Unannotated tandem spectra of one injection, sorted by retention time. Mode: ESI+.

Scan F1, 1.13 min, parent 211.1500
[211.1495] 48, [183.1542] 31, [154.0787] 380, [153.0706] 137, [141.0729] 40
[138.1317] 323, [137.0748] 47, [128.0665] 42, [125.0762] 45, [122.0986] 59
[115.0590] 39, [114.0977] 85, [99.0685] 36, [98.0635] 610, [96.0848] 34
[91.0582] 34, [86.1003] 255, [72.0472] 46, [71.0725] 77, [70.0684] 999
[69.0724] 31, [68.0534] 50

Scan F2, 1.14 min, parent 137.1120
[137.1122] 999, [135.0944] 62, [123.0952] 129, [122.0895] 167, [121.0794] 211
[119.0414] 91, [118.0671] 62, [115.0571] 165, [108.0848] 63, [98.9867] 176
[96.0858] 209, [95.0649] 61, [95.0458] 64, [94.0671] 261, [93.0605] 92
[92.0283] 101, [89.0417] 60, [82.0686] 239, [81.0617] 78, [80.9765] 419
[80.0522] 370, [79.0575] 57

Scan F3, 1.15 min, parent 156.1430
[144.0842] 140, [143.0785] 140, [141.0727] 287, [140.0552] 184, [130.0700] 417
[129.0765] 222, [128.0660] 604, [127.0579] 323, [117.0708] 144, [115.0572] 454
[100.0784] 163, [98.1021] 454, [96.0864] 260, [91.0550] 370, [89.0416] 204
[87.0722] 793, [86.0631] 999, [82.0691] 686, [81.0602] 122, [80.0535] 336
[72.0485] 170, [70.0691] 507

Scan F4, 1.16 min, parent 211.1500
[198.1033] 52, [181.1033] 53, [166.1290] 67, [154.0776] 362, [153.0723] 288
[141.0743] 135, [139.1303] 82, [138.1320] 667, [125.0782] 50, [115.0590] 65
[114.0961] 123, [112.0289] 71, [109.0905] 69, [109.0768] 50, [108.0894] 66
[98.0639] 678, [97.0705] 49, [86.1013] 173, [81.0745] 49, [80.0511] 100
[72.0497] 97, [70.0689] 999

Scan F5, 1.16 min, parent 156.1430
[153.0748] 106, [141.0783] 139, [129.0723] 200, [128.0653] 432, [127.0614] 114
[122.0986] 130, [116.0546] 205, [115.0572] 839, [100.0817] 91, [98.0992] 557
[98.0645] 145, [96.0864] 211, [91.0579] 195, [88.0764] 228, [87.0705] 999
[86.0652] 819, [82.0687] 557, [80.0569] 273, [79.0556] 121, [77.0437] 273
[72.0481] 384, [70.0702] 408

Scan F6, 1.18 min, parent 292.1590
[165.0753] 149, [163.1300] 186, [162.1349] 197, [144.0910] 177, [143.0925] 181
[142.0838] 163, [141.0737] 169, [130.0683] 433, [129.0730] 346, [128.0676] 211
[121.0675] 625, [120.0848] 999, [119.0885] 221, [118.0680] 194, [117.0739] 217
[108.0817] 145, [105.0733] 333, [103.0579] 236, [94.0713] 186, [93.0742] 276
[92.0582] 143, [91.0592] 765

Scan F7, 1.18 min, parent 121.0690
[118.0710] 77, [108.0510] 49, [107.0756] 166, [107.0534] 56, [106.0678] 250
[104.0561] 38, [103.0583] 135, [94.0648] 93, [94.0406] 32, [92.0618] 55
[91.0576] 315, [80.0522] 94, [79.0582] 84, [78.0373] 32, [77.0418] 999

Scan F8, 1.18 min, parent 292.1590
[181.1044] 108, [163.1301] 129, [146.0775] 216, [143.0882] 108, [131.0910] 114
[131.0566] 129, [130.0706] 194, [128.0638] 211, [124.1025] 147, [122.0893] 108
[121.0723] 303, [120.0856] 999, [119.0890] 260, [117.0728] 106, [115.0537] 170
[108.0851] 155, [105.0734] 281, [103.0579] 464, [93.0736] 221, [91.0588] 628
[79.0597] 141, [77.0428] 138

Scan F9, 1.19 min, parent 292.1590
[234.0806] 86, [146.0750] 87, [143.0866] 106, [142.0822] 128, [135.0944] 115
[133.1041] 102, [131.0856] 85, [130.0724] 167, [129.0706] 94, [128.0694] 117
[121.0679] 255, [120.0838] 999, [119.0896] 294, [117.0735] 91, [115.0562] 141
[108.0875] 154, [105.0745] 279, [103.0584] 393, [94.0689] 177, [93.0726] 191
[91.0579] 385, [77.0417] 147

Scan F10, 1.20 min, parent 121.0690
[116.0701] 47, [108.0846] 32, [107.0723] 132, [107.0542] 142, [106.0705] 204
[103.0571] 230, [102.0421] 33, [94.0636] 61, [94.0478] 75, [93.0697] 58
[93.0598] 121, [92.0540] 128, [91.0549] 158, [89.9957] 34, [89.0377] 38
[85.0102] 96, [80.0544] 70, [79.0568] 65, [77.0419] 999, [75.0272] 38
[67.0465] 32, [65.0429] 78

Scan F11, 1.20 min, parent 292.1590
[161.1356] 90, [158.0672] 64, [133.1045] 93, [131.0784] 79, [130.0692] 193
[129.0750] 63, [128.0650] 92, [123.0927] 71, [121.0859] 131, [120.0844] 999
[119.0884] 268, [115.0555] 103, [113.0389] 138, [108.0842] 95, [105.0728] 245
[104.0646] 100, [103.0581] 387, [94.0694] 63, [93.0740] 106, [91.0581] 441
[79.0589] 93, [77.0419] 78

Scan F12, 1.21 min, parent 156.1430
[144.0804] 298, [141.0768] 315, [130.0717] 575, [129.0733] 301, [128.0627] 754
[127.0575] 332, [118.0652] 181, [116.0624] 338, [115.0582] 999, [98.0988] 619
[96.0848] 272, [91.0601] 367, [88.0784] 177, [88.0412] 161, [87.0716] 974
[86.0636] 774, [82.0679] 679, [81.0739] 150, [81.0667] 208, [79.0581] 141
[77.0414] 157, [70.0673] 537
